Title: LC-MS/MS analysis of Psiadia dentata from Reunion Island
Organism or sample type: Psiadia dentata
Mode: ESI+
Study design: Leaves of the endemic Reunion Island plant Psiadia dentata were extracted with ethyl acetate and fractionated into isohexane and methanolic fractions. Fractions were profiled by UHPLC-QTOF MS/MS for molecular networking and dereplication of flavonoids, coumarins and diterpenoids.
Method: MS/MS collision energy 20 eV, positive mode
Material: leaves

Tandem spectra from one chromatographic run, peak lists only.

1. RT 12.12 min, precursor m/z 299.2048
81.0697 (11), 95.0492 (13), 95.0853 (12), 107.0853 (12), 121.1006 (11), 133.1013 (13), 135.0804 (17), 145.1010 (15), 147.0801 (26), 147.1167 (15), 159.1165 (15), 161.0958 (15), 199.1479 (10), 213.1635 (14), 223.1482 (23), 241.1582 (100), 242.1628 (18), 281.1900 (26)

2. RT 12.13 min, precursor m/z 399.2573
83.0490 (12), 101.0597 (19), 147.0804 (11), 173.0960 (6), 187.1119 (8), 199.1118 (6), 223.1481 (8), 239.1429 (7), 241.1585 (56), 242.1617 (8), 269.1896 (13), 281.1895 (40), 282.1934 (7), 297.1850 (8), 299.2005 (100), 300.2030 (19), 397.2368 (23), 399.2527 (74)

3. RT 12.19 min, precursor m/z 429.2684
83.0490 (31), 181.1212 (26), 213.1651 (23), 241.1594 (37), 251.1790 (21), 269.1902 (34), 273.1858 (39), 281.1896 (55), 297.1858 (43), 299.1992 (100), 301.2151 (39), 319.3014 (23), 329.2099 (24), 331.2292 (28), 336.3250 (24), 397.2380 (63), 399.2528 (71), 401.2681 (26)

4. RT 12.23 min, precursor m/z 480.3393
95.0484 (4), 241.1583 (53), 242.1626 (9), 251.1798 (14), 269.1898 (21), 270.1916 (6), 273.1857 (12), 281.1899 (12), 283.1741 (10), 299.2000 (80), 300.2047 (14), 301.2140 (6), 331.2236 (6), 333.2393 (4), 399.2515 (27), 400.2547 (7), 401.2686 (100), 402.2717 (26)

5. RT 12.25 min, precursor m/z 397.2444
83.0487 (8), 89.0588 (12), 101.0602 (13), 107.0696 (9), 133.0859 (21), 151.0973 (12), 177.1124 (13), 195.1218 (100), 196.1252 (15), 199.1104 (8), 201.1632 (6), 239.1456 (10), 241.1586 (18), 269.1901 (9), 279.1738 (10), 281.1886 (12), 297.1853 (25), 299.2003 (27)

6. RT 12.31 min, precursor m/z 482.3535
83.0485 (16), 101.0596 (11), 177.1123 (13), 205.1629 (12), 241.1570 (34), 269.1891 (27), 273.1836 (16), 281.1874 (13), 283.1745 (68), 283.2020 (10), 284.1761 (17), 299.1981 (51), 315.1910 (32), 316.1965 (22), 399.2469 (35), 400.2622 (21), 401.2666 (100), 402.2712 (25)

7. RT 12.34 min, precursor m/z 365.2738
59.0490 (15), 89.0593 (16), 95.0851 (9), 101.0600 (35), 107.0692 (9), 117.0910 (10), 133.0860 (20), 135.1154 (13), 151.0957 (42), 165.0765 (11), 195.1218 (23), 217.1424 (12), 306.2774 (10), 347.2574 (100), 348.2605 (22), 348.2994 (12), 363.2952 (13), 365.2694 (11)

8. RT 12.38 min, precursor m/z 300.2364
89.0601 (38), 93.0692 (35), 95.0857 (63), 107.0849 (65), 109.1008 (37), 133.0849 (46), 133.1013 (45), 135.1172 (50), 147.1169 (44), 149.1330 (42), 227.1768 (39), 241.1581 (41), 243.1729 (45), 245.1902 (100), 283.2046 (38), 285.2173 (68), 286.2510 (45), 298.2192 (38)

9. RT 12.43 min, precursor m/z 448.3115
101.0565 (15), 145.1208 (58), 155.0724 (17), 157.0868 (18), 163.1328 (88), 171.1379 (21), 201.1656 (22), 217.1065 (48), 229.1956 (38), 241.1904 (16), 255.1584 (32), 259.2068 (24), 273.1700 (57), 287.2328 (23), 301.2127 (15), 317.1951 (100), 317.2165 (17), 435.2885 (20)

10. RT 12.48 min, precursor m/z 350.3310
45.0335 (4), 89.0596 (25), 107.0708 (4), 133.0856 (11), 151.0964 (100), 152.0997 (6)

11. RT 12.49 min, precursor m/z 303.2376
81.0695 (15), 95.0857 (13), 107.0854 (14), 121.1011 (21), 133.1015 (14), 135.1163 (47), 136.1199 (12), 145.1003 (13), 149.1317 (18), 227.1793 (27), 245.1548 (18), 245.1893 (28), 267.2097 (14), 285.2202 (27), 286.2526 (100), 287.2554 (16), 301.0717 (17), 301.2166 (33)

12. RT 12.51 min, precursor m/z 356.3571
83.0858 (4), 97.1009 (6), 109.1016 (3), 111.1165 (6), 114.0919 (4), 128.1069 (3), 135.1168 (3), 149.1318 (5), 198.1851 (5), 254.2475 (3), 293.2839 (3), 303.3049 (10), 310.3090 (9), 321.3143 (26), 322.3176 (5), 338.3412 (100), 339.3442 (24), 340.3454 (3)

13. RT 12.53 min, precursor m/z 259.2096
89.0596 (14), 95.0857 (6), 107.0859 (5), 121.1002 (6), 123.1178 (6), 133.0879 (5), 145.1012 (7), 157.1009 (5), 166.0654 (22), 167.0728 (100), 168.0762 (18), 181.0762 (6), 182.0801 (5), 184.0983 (6), 185.1318 (5), 201.1639 (14), 256.2623 (26), 257.2668 (12)

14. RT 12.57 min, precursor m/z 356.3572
83.0851 (5), 97.1018 (6), 109.1013 (5), 111.1160 (5), 114.0924 (5), 123.1159 (4), 149.1319 (3), 156.1374 (4), 163.1487 (4), 184.1700 (5), 268.2637 (4), 293.2831 (4), 303.3031 (13), 310.3108 (19), 321.3141 (24), 322.3161 (5), 338.3411 (100), 339.3436 (24)

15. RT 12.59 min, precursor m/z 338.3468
59.0492 (28), 83.0853 (22), 87.0442 (39), 89.0605 (69), 95.0851 (31), 97.1016 (45), 111.1180 (21), 133.0861 (27), 142.1208 (24), 147.1179 (21), 151.0961 (100), 153.1258 (23), 171.1401 (20), 195.1263 (24), 303.3055 (29), 319.2954 (21), 321.3144 (29), 336.3261 (33)

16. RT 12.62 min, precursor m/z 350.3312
45.0341 (10), 85.1028 (9), 89.0584 (43), 101.0564 (12), 103.0744 (18), 107.0721 (15), 133.0848 (23), 143.0864 (9), 151.0975 (100), 152.0981 (14), 161.1295 (9), 165.1262 (14), 193.1584 (9), 195.1231 (17), 217.1267 (11), 317.2058 (12), 321.2017 (11), 335.2770 (26)

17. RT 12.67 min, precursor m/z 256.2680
45.0340 (13), 57.0697 (22), 71.0855 (6), 87.0432 (16), 88.0761 (30), 89.0597 (37), 95.0853 (7), 100.0758 (6), 102.0915 (30), 116.1064 (9), 121.1004 (6), 133.0857 (29), 134.0914 (6), 166.0643 (16), 167.0730 (100), 168.0747 (8), 213.1015 (15), 239.1476 (13)

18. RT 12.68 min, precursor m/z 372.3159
59.0488 (100), 73.0641 (16), 83.0491 (7), 100.0876 (9), 101.0600 (7), 101.0961 (83), 102.0991 (12), 122.1091 (11), 149.1323 (21), 151.1124 (9), 165.1280 (9), 167.1433 (14), 208.1830 (39), 209.1904 (9), 210.1981 (6), 237.1846 (67), 238.1873 (10), 355.0665 (10)

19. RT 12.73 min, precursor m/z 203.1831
69.0695 (11), 81.0691 (24), 91.0537 (15), 95.0851 (40), 105.0697 (63), 107.0855 (22), 109.1010 (34), 119.0853 (60), 121.1012 (21), 123.1167 (18), 131.0847 (15), 133.1012 (45), 145.1010 (15), 147.1171 (100), 148.1206 (10), 159.1163 (31), 160.1226 (12), 161.1313 (43)

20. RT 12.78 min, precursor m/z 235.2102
81.0701 (39), 105.0704 (52), 107.0853 (61), 119.0858 (27), 121.1016 (42), 123.0808 (25), 133.1013 (38), 135.1169 (73), 147.1176 (26), 157.1013 (25), 159.1170 (100), 161.1321 (49), 163.1449 (34), 173.1329 (26), 177.1281 (31), 201.1621 (73), 217.1581 (42), 219.1742 (26)

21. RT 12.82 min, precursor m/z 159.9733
56.0474 (6), 57.0700 (8), 88.0755 (10), 98.0577 (6), 100.0753 (6), 102.0906 (16), 105.0712 (14), 108.9600 (11), 110.0699 (7), 115.0536 (7), 117.0696 (12), 119.0866 (5), 131.0864 (26), 131.1179 (100), 132.1209 (7), 144.0922 (14), 149.9843 (6), 158.1542 (16)

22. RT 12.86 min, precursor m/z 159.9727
57.0706 (16), 88.0747 (20), 91.0554 (11), 98.0583 (10), 102.0927 (17), 105.0697 (52), 108.9577 (14), 119.0861 (11), 129.0702 (46), 130.0760 (12), 131.0848 (76), 131.1185 (100), 131.9755 (11), 132.0903 (12), 142.0782 (18), 144.0919 (37), 157.0997 (17), 158.1523 (11)

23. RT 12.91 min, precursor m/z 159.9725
57.0705 (18), 88.0768 (11), 105.0683 (10), 110.0686 (6), 114.1276 (9), 117.0698 (8), 119.0844 (8), 126.9686 (7), 129.0688 (12), 130.0769 (8), 131.0865 (20), 131.1173 (100), 131.9743 (20), 144.0925 (22), 149.9847 (13), 153.9684 (7), 157.1023 (10), 158.1537 (26)

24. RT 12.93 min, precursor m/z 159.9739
57.0689 (12), 69.0697 (12), 88.0754 (13), 90.9472 (11), 102.0893 (30), 105.0697 (18), 129.0705 (12), 130.0760 (11), 131.0808 (9), 131.1174 (100), 131.9736 (18), 132.1161 (12), 142.0751 (9), 144.0921 (30), 149.9839 (16), 154.9623 (11), 157.1009 (13), 158.1538 (13)

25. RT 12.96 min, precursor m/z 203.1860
81.0690 (9), 91.0539 (13), 95.0853 (28), 105.0700 (35), 107.0863 (16), 109.1008 (23), 119.0854 (34), 121.1006 (13), 131.0847 (14), 133.1015 (27), 134.1037 (10), 145.1002 (19), 147.1166 (100), 148.1215 (22), 156.1753 (9), 159.1174 (57), 160.1196 (13), 161.1324 (13)

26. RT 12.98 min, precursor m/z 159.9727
55.0573 (9), 57.0698 (16), 58.0638 (11), 70.0667 (15), 72.0815 (11), 88.0758 (11), 102.0903 (13), 105.0741 (13), 108.9594 (10), 110.0714 (10), 126.9675 (12), 130.0765 (11), 131.0844 (37), 131.1180 (100), 131.9743 (21), 144.0925 (29), 149.9854 (11), 158.1533 (25)

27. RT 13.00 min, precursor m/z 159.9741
72.9366 (15), 88.0775 (19), 93.0574 (10), 98.0596 (11), 102.0891 (18), 105.0702 (30), 108.9602 (15), 113.1071 (12), 126.9676 (10), 129.0687 (17), 130.0739 (17), 131.0856 (37), 131.1177 (100), 131.9750 (26), 144.0969 (16), 149.9840 (20), 158.1171 (14), 158.1583 (24)

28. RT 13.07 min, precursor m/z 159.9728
57.0697 (9), 84.0789 (10), 88.0752 (33), 105.0726 (11), 110.0707 (15), 115.9767 (24), 117.0684 (12), 129.0680 (10), 131.0855 (38), 131.1174 (100), 132.0866 (10), 148.9629 (9), 148.9785 (14), 149.9832 (26), 153.9682 (12), 158.0957 (11), 158.1188 (12), 158.1553 (12)

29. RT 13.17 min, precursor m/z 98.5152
53.0381 (5), 59.0606 (100), 69.0346 (3), 87.0039 (11)

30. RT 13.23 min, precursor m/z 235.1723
95.0850 (20), 97.0652 (17), 105.0702 (27), 107.0854 (18), 119.0842 (19), 133.1001 (33), 143.0859 (18), 147.1155 (24), 149.1328 (40), 151.1118 (20), 159.1163 (60), 177.1263 (27), 189.1657 (23), 193.1205 (55), 199.1463 (28), 217.1568 (55), 218.1616 (22), 235.1686 (100)
